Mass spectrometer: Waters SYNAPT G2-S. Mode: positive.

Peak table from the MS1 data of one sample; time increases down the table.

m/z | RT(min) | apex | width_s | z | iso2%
1166.455 | 13.20 | 4.1e3 | 6 | - | -
985.011 | 13.20 | 4.1e3 | 6 | - | -
933.113 | 13.20 | 3.8e3 | 5 | - | -
1039.676 | 13.20 | 3.5e3 | 5 | 2 | -
936.462 | 13.20 | 2.9e3 | 4 | - | -
933.158 | 13.20 | 2.7e3 | 5 | - | -
933.211 | 13.20 | 2.5e3 | 5 | - | -
936.562 | 13.20 | 2.5e3 | 5 | - | -
1039.897 | 13.20 | 1.9e3 | 6 | - | -
1170.201 | 13.22 | 8.3e3 | 5 | - | -
1166.214 | 13.22 | 8.0e3 | 6 | - | -
1039.458 | 13.22 | 6.3e3 | 6 | 1 | -
1040.235 | 13.22 | 5.8e3 | 5 | - | -
1036.735 | 13.22 | 5.4e3 | 5 | - | -
1098.021 | 13.22 | 5.0e3 | 5 | - | -
1036.962 | 13.22 | 4.6e3 | 5 | - | -
1036.905 | 13.22 | 4.3e3 | 5 | - | -
1037.015 | 13.22 | 4.1e3 | 5 | - | -
1040.069 | 13.22 | 3.0e3 | 5 | 3 | -
936.314 | 13.22 | 2.9e3 | 5 | - | -
1039.238 | 13.22 | 2.6e3 | 6 | - | -
1039.620 | 13.23 | 3.7e3 | 4 | - | -
322.889 | 13.30 | 5.0e2 | 20 | - | -
104.009 | 13.34 | 7.8e2 | 20 | - | -
158.962 | 13.34 | 6.9e2 | 22 | - | -
247.893 | 13.34 | 6.8e2 | 14 | - | -
276.884 | 13.34 | 6.8e2 | 11 | - | -
247.931 | 13.34 | 5.6e2 | 32 | - | -
275.889 | 13.34 | 4.4e2 | 13 | - | -
201.888 | 13.35 | 5.0e2 | 20 | - | -
192.941 | 13.35 | 4.6e2 | 9 | - | -
173.984 | 13.37 | 5.7e2 | 15 | - | -
117.935 | 13.37 | 4.8e2 | 28 | - | -
137.988 | 13.39 | 2.5e3 | 29 | - | -
262.858 | 13.39 | 4.8e2 | 18 | - | -
246.863 | 13.39 | 4.3e2 | 10 | - | -
363.861 | 13.39 | 4.2e2 | 12 | - | -
138.961 | 13.39 | 4.0e2 | 11 | - | -
277.891 | 13.39 | 3.8e2 | 11 | - | -
159.957 | 13.41 | 1.9e3 | 30 | - | -
